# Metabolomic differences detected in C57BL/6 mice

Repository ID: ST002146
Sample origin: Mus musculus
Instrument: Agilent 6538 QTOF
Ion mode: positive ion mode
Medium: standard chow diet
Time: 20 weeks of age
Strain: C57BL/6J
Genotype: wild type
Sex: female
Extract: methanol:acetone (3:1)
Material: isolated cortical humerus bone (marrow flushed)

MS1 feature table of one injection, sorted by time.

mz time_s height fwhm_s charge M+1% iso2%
959.491 304 1.8e3 11 - - -
349.176 304 1.4e3 10 - - -
245.950 305 6.5e3 12 - - -
142.082 305 5.8e3 18 - - -
828.502 305 5.4e3 26 1 48 -
307.254 305 4.4e3 11 - - -
126.124 305 4.4e3 44 - - -
857.512 305 4.4e3 25 - - -
436.965 305 3.8e3 12 - - -
105.107 305 3.6e3 11 - - -
612.003 305 3.4e3 10 - - -
417.237 305 3.3e3 5 - - -
223.966 305 3.0e3 7 - - -
603.489 305 2.6e3 10 2 79 -
174.993 305 2.3e3 14 - - -
309.134 305 2.2e3 5 - - -
870.497 305 2.1e3 25 - - -
367.150 305 2.1e3 11 - - -
236.161 305 2.1e3 8 - - -
287.932 305 2.1e3 19 - - -
935.493 305 1.9e3 22 1 72 -
264.024 305 1.8e3 16 - - -
371.018 305 1.7e3 10 - - -
718.938 305 1.7e3 8 - - -
892.474 305 1.6e3 15 - - -
231.974 305 1.5e3 10 - - -
147.087 307 6.1e3 20 - - -
444.199 307 4.7e3 5 - - -
809.502 307 4.6e3 22 - - -
425.748 307 4.6e3 8 - - -
270.060 307 3.5e3 26 - - -
465.342 307 3.5e3 10 - - -
242.039 307 3.0e3 14 - - -
157.105 307 2.7e3 7 - - -
402.661 307 2.4e3 10 3 90 -
742.932 307 2.1e3 7 - - -
202.081 307 2.1e3 11 - - -
161.101 307 1.9e3 11 - - -
282.043 307 1.7e3 20 - - -
894.482 307 1.7e3 11 - - -
913.507 307 1.6e3 11 - - -
1029.498 307 1.5e3 25 - - -
893.476 307 1.5e3 12 - - -
288.068 308 1.0e4 22 - - -
874.490 308 1.0e4 19 1 51 38
880.496 308 9.3e3 23 - - -
274.196 308 7.9e3 15 - - -
168.030 308 4.1e3 19 - - -
483.361 308 3.9e3 12 - - -
570.214 308 3.4e3 10 - - -
884.527 308 3.2e3 41 - - -
107.070 308 2.8e3 14 - - -
889.514 308 2.4e3 15 1 77 75
245.133 308 2.1e3 31 - - -
439.761 308 1.9e3 5 - - -
899.494 308 1.8e3 11 - - -
399.353 308 1.8e3 10 - - -
865.561 308 1.7e3 15 - - -
195.972 308 1.7e3 8 - - -
973.474 308 1.6e3 18 - - -
1071.507 308 1.6e3 12 - - -
939.516 308 1.6e3 16 - - -
1087.490 308 1.5e3 8 - - -
574.299 308 1.5e3 10 - - -
808.503 309 8.4e3 23 1 52 -
222.143 309 5.5e3 15 - - -
856.504 309 5.4e3 25 - - -
288.197 309 2.8e3 8 - - -
149.115 309 2.1e3 19 - - -
268.262 309 2.1e3 15 - - -
190.011 309 1.8e3 19 - - -
363.978 309 1.7e3 12 - - -
721.551 309 1.4e3 11 - - -
384.994 309 1.4e3 8 - - -
179.997 311 7.9e3 10 - - -
332.034 311 5.9e3 19 - - -
348.007 311 5.6e3 20 - - -
896.472 311 5.3e3 26 1 58 -
882.509 311 4.2e3 34 1 71 -
686.580 311 3.6e3 20 1 41 -
604.497 311 2.8e3 18 - - -
176.141 311 2.5e3 44 - - -
878.500 311 2.5e3 15 - - -
688.595 311 2.5e3 20 - - -
937.510 311 2.3e3 16 - - -
902.484 311 2.3e3 29 1 70 -
971.477 311 1.8e3 23 - - -
918.458 311 1.8e3 14 - - -
511.098 311 1.7e3 11 - - -
1025.470 311 1.6e3 20 - - -
144.045 312 1.0e4 11 - - -
310.052 312 6.8e3 22 - - -
406.158 312 3.3e3 11 - - -
488.229 312 3.0e3 5 - - -
265.110 312 2.6e3 10 - - -
898.483 312 2.6e3 25 - - -
443.276 312 2.3e3 19 - - -
900.506 312 2.3e3 18 - - -
888.500 312 2.0e3 12 - - -
684.558 312 2.0e3 20 - - -
341.023 312 1.8e3 16 - - -
904.500 312 1.7e3 37 - - -
267.164 312 1.6e3 18 - - -
103.127 313 6.6e3 42 - - -
862.547 313 4.9e3 22 - - -
872.472 313 3.6e3 14 - - -
576.468 313 3.2e3 25 - - -
198.125 313 2.7e3 44 - - -
556.199 313 2.5e3 15 - - -
1027.493 313 1.9e3 25 - - -
644.382 313 1.6e3 12 - - -
530.279 315 8.2e3 12 1 36 -
165.985 315 6.0e3 11 - - -
784.506 315 5.6e3 25 1 53 -
554.282 315 5.2e3 12 1 34 -
371.320 315 4.3e3 12 - - -
826.491 315 3.9e3 14 1 60 -
771.507 315 3.6e3 25 - - -
618.368 315 3.1e3 16 - - -
246.163 315 2.5e3 12 - - -
592.349 315 1.8e3 8 - - -
899.607 315 1.6e3 7 - - -
392.144 315 1.5e3 11 - - -
850.646 315 1.4e3 8 - - -
989.487 315 1.4e3 22 - - -
832.501 316 5.3e3 29 1 55 -
215.961 316 5.1e3 25 - - -
409.276 316 4.1e3 14 - - -
393.302 316 3.3e3 12 - - -
848.470 316 3.0e3 30 - - -
780.575 316 2.0e3 15 - - -
648.379 316 1.7e3 15 - - -
799.529 316 1.7e3 19 - - -
166.128 318 8.5e3 61 - - -
199.985 318 8.2e3 23 - - -
381.243 318 7.7e3 10 1 30 -
112.895 318 7.1e3 15 - - -
737.529 318 6.0e3 8 - - -
114.891 318 3.6e3 26 - - -
634.366 318 3.1e3 12 - - -
739.523 318 2.8e3 5 - - -
662.392 318 2.7e3 14 - - -
208.127 318 2.6e3 19 - - -
606.363 318 2.6e3 10 - - -
508.295 318 2.4e3 10 - - -
603.523 318 2.2e3 15 - - -
690.385 318 2.0e3 5 - - -
930.533 318 1.9e3 16 - - -
266.068 318 1.7e3 7 - - -
1007.510 318 1.6e3 23 - - -
748.935 318 1.5e3 8 - - -
764.943 318 1.5e3 7 - - -
365.273 319 7.3e3 11 1 29 -
343.287 319 6.4e3 15 - - -
296.044 319 5.8e3 18 - - -
178.006 319 4.8e3 19 - - -
760.505 319 3.5e3 20 1 46 -
506.282 319 3.1e3 10 - - -
452.158 319 2.8e3 11 - - -
550.342 319 2.5e3 11 - - -
582.336 319 2.4e3 12 - - -
288.221 319 1.7e3 8 - - -
981.507 319 1.5e3 14 - - -
761.503 319 1.5e3 14 - - -
1033.506 319 1.4e3 11 - - -
905.613 319 1.4e3 7 - - -
296.289 319 1.4e3 26 - - -
592.357 320 5.0e3 8 - - -
176.007 320 4.4e3 11 - - -
196.128 320 4.0e3 19 - - -
842.570 320 4.0e3 19 1 38 -
872.529 320 3.2e3 14 - - -
536.326 320 2.1e3 12 - - -
978.536 320 1.6e3 5 - - -
1003.492 320 1.5e3 8 - - -
893.463 322 8.2e3 8 1 55 25
448.262 322 2.8e3 5 - - -
447.761 322 2.8e3 7 - - -
900.564 322 2.3e3 5 - - -
369.265 322 2.2e3 11 - - -
451.744 322 2.0e3 5 - - -
844.526 322 1.5e3 8 - - -
762.521 323 6.9e3 26 1 52 -
580.348 323 4.5e3 14 1 57 -
222.984 323 4.5e3 16 - - -
622.362 323 3.9e3 16 1 35 -
397.250 323 3.0e3 12 - - -
522.316 323 2.8e3 11 - - -
298.040 323 2.4e3 19 - - -
328.078 323 1.6e3 5 - - -
1024.542 323 1.5e3 23 - - -
929.531 323 1.5e3 15 - - -
602.336 323 1.4e3 7 - - -
148.110 324 6.2e3 48 - - -
580.357 324 4.7e3 12 1 55 -
182.056 324 2.6e3 18 - - -
740.507 324 2.5e3 12 - - -
489.767 324 1.4e3 10 - - -
112.050 326 4.7e3 25 - - -
588.318 326 3.6e3 8 - - -
603.532 326 2.7e3 14 - - -
594.331 326 2.4e3 10 - - -
382.052 326 2.1e3 18 - - -
552.318 326 2.1e3 8 - - -
736.500 326 1.9e3 18 - - -
506.079 326 1.7e3 8 - - -
368.036 327 3.5e3 18 - - -
192.995 327 3.3e3 25 - - -
774.534 327 2.5e3 15 - - -
106.062 327 2.5e3 41 - - -
159.003 327 2.1e3 16 - - -
818.571 327 2.1e3 29 - - -
338.030 327 1.9e3 16 - - -
789.696 327 1.6e3 15 - - -
644.347 327 1.4e3 8 - - -
538.309 328 4.4e3 11 - - -
371.045 328 2.5e3 12 - - -
384.012 328 2.3e3 18 - - -
545.279 328 2.0e3 5 - - -
936.613 328 1.9e3 18 1 62 -
851.548 328 1.8e3 12 - - -
398.027 328 1.6e3 12 - - -
465.770 328 1.5e3 15 - - -
371.038 330 2.4e3 12 - - -
475.321 330 2.2e3 8 - - -
308.114 330 2.1e3 16 - - -
771.623 330 1.8e3 12 - - -
536.085 330 1.8e3 10 - - -
260.948 330 1.7e3 26 - - -
452.165 330 1.6e3 10 - - -
135.102 330 1.6e3 25 - - -
198.003 330 1.5e3 15 - - -
258.146 331 1.0e4 19 - - -
169.055 331 7.3e3 19 - - -
147.075 331 5.6e3 12 - - -
101.068 331 3.2e3 19 - - -
180.095 331 2.2e3 18 - - -
513.121 331 2.2e3 12 - - -
490.321 331 1.5e3 8 - - -
419.043 331 1.4e3 10 - - -
359.084 333 9.1e3 16 1 17 -
527.136 333 5.0e3 12 - - -
297.176 333 4.9e3 11 - - -
375.062 333 4.7e3 15 - - -
273.115 333 3.5e3 18 - - -
417.045 333 3.0e3 16 - - -
494.349 333 3.0e3 7 - - -
305.154 333 2.7e3 25 - - -
486.287 333 2.6e3 12 - - -
543.113 333 2.5e3 11 - - -
213.149 333 2.1e3 19 - - -
1221.977 333 1.6e3 37 - - -
365.299 333 1.4e3 18 - - -
283.160 334 7.9e3 15 - - -
488.306 334 6.3e3 11 1 30 -
345.068 334 2.3e3 12 - - -
738.295 334 2.2e3 7 - - -
597.226 334 2.1e3 35 - - -
349.059 334 2.1e3 12 - - -
661.516 334 2.1e3 10 - - -
361.044 334 1.4e3 10 - - -
570.247 335 9.1e3 12 1 29 -
177.019 335 8.8e3 29 - - -
937.487 335 6.2e3 8 1 40 -
564.242 335 5.9e3 14 - - -
480.742 335 5.2e3 7 - - -
462.294 335 4.6e3 10 1 29 -
452.306 335 2.9e3 8 - - -
552.302 335 2.7e3 10 - - -
187.102 335 2.6e3 8 - - -
508.272 335 2.3e3 10 - - -
510.289 335 1.8e3 10 - - -
389.298 335 1.8e3 5 - - -
935.552 335 1.7e3 11 - - -
460.270 337 9.4e3 11 1 46 -
469.772 337 4.2e3 8 - - -
387.283 337 3.1e3 10 - - -
483.790 337 3.0e3 10 - - -
256.261 337 1.7e3 23 - - -
1051.566 337 1.6e3 8 - - -
916.568 337 1.6e3 8 - - -
549.274 338 8.6e3 12 1 54 -
546.246 338 3.8e3 12 - - -
586.220 338 3.5e3 8 - - -
540.240 338 2.6e3 15 - - -
1027.560 338 1.8e3 7 - - -
944.591 338 1.6e3 7 - - -
628.206 338 1.5e3 10 - - -
339.284 339 4.2e3 10 - - -
672.347 339 2.1e3 10 - - -
1007.599 339 1.9e3 12 - - -
113.935 339 1.8e3 14 - - -
340.285 339 1.6e3 11 - - -
282.277 339 1.5e3 10 - - -
337.270 341 4.8e3 10 1 23 -
272.178 341 3.9e3 11 - - -
126.965 341 3.4e3 14 - - -
694.329 341 1.6e3 8 - - -
235.163 342 9.8e3 12 1 12 -
341.299 342 8.3e3 12 1 35 -
240.095 342 6.8e3 12 - - -
479.287 342 5.8e3 12 - - -
520.275 342 5.7e3 11 1 24 -
500.267 342 5.2e3 11 1 38 -
310.303 342 2.3e3 14 - - -
496.331 342 2.3e3 15 - - -
522.253 342 1.8e3 14 - - -
218.041 342 1.6e3 10 - - -
313.269 343 5.6e3 11 - - -
542.254 343 3.9e3 11 - - -
468.303 343 3.2e3 8 - - -
584.242 343 2.3e3 8 - - -
1099.567 343 2.0e3 20 - - -
654.539 343 2.0e3 12 - - -
1057.623 343 1.6e3 20 1 98 93
1018.612 343 1.4e3 12 - - -
1033.623 345 5.8e3 19 1 69 40
905.515 345 2.0e3 26 - - -
929.513 345 1.9e3 16 - - -
271.978 345 1.6e3 11 - - -
947.492 346 6.7e3 19 1 63 -
949.503 346 4.6e3 23 - - -
599.497 346 4.1e3 15 1 46 -
452.269 346 2.8e3 11 - - -
1019.607 346 2.6e3 18 - - -
303.183 346 2.4e3 7 - - -
604.352 346 1.7e3 15 - - -
653.543 348 6.9e3 14 1 38 -
943.471 348 4.9e3 15 1 54 67
1020.599 348 3.0e3 19 1 56 -
498.254 348 3.0e3 10 - - -
532.275 348 2.6e3 8 - - -
164.925 348 2.1e3 18 - - -
971.488 348 2.0e3 23 - - -
101.114 348 2.0e3 10 - - -
626.516 348 1.9e3 18 - - -
282.271 348 1.6e3 14 - - -
992.593 348 1.6e3 20 - - -
1047.431 348 1.4e3 15 1 91 96
907.520 349 5.2e3 20 1 67 -
881.507 349 4.7e3 11 - - -
955.516 349 4.1e3 19 1 65 -
989.474 349 3.7e3 18 1 58 66
601.508 349 3.5e3 14 - - -
506.306 349 3.1e3 8 - - -
357.248 349 2.6e3 11 - - -
655.554 349 2.5e3 14 - - -
1005.449 349 2.2e3 14 1 81 -
923.500 349 1.8e3 18 - - -
288.032 349 1.8e3 19 - - -
776.548 349 1.6e3 12 - - -
967.477 349 1.6e3 19 1 69 66
158.066 349 1.6e3 10 - - -
471.243 349 1.5e3 12 - - -
885.538 350 1.0e4 14 1 61 -
965.539 350 7.4e3 7 1 48 -
460.262 350 6.3e3 12 - - -
502.751 350 5.4e3 8 - - -
491.786 350 4.6e3 8 2 66 -
883.519 350 3.8e3 10 - - -
505.797 350 3.6e3 10 - - -
981.510 350 3.5e3 8 - - -
449.146 350 3.2e3 12 - - -
575.499 350 2.8e3 11 1 50 -
495.766 350 2.2e3 7 - - -
471.122 350 1.9e3 12 - - -
1016.492 350 1.9e3 7 - - -
1001.435 350 1.5e3 11 - - -
468.341 352 7.4e3 7 1 32 -
577.512 352 6.5e3 10 1 37 -
489.113 352 3.3e3 12 - - -
610.326 352 2.6e3 14 - - -
240.025 352 1.8e3 5 - - -
631.549 352 1.8e3 11 - - -
919.479 352 1.6e3 12 - - -
895.549 352 1.4e3 10 - - -
440.308 353 5.3e3 10 - - -
900.545 353 4.2e3 5 - - -
864.558 353 3.7e3 10 - - -
579.528 353 2.6e3 8 - - -
240.235 353 1.7e3 12 - - -
866.578 354 1.0e4 10 1 50 -
839.550 354 8.5e3 8 - - -
220.064 354 5.7e3 12 - - -
495.123 354 4.3e3 15 - - -
470.820 354 4.0e3 10 - - -
120.078 354 4.0e3 102 - - -
861.533 354 3.7e3 10 - - -
118.907 354 2.3e3 27 - - -
877.544 354 2.3e3 7 - - -
395.097 354 2.2e3 12 - - -
957.529 354 2.1e3 23 1 86 -
894.683 354 1.8e3 11 - - -
980.549 354 1.6e3 11 - - -
415.208 354 1.5e3 15 - - -
496.215 356 4.8e3 15 - - -
369.265 356 3.5e3 7 - - -
898.569 356 3.2e3 18 1 55 -
972.494 356 2.5e3 10 1 93 96
739.523 356 1.9e3 8 - - -
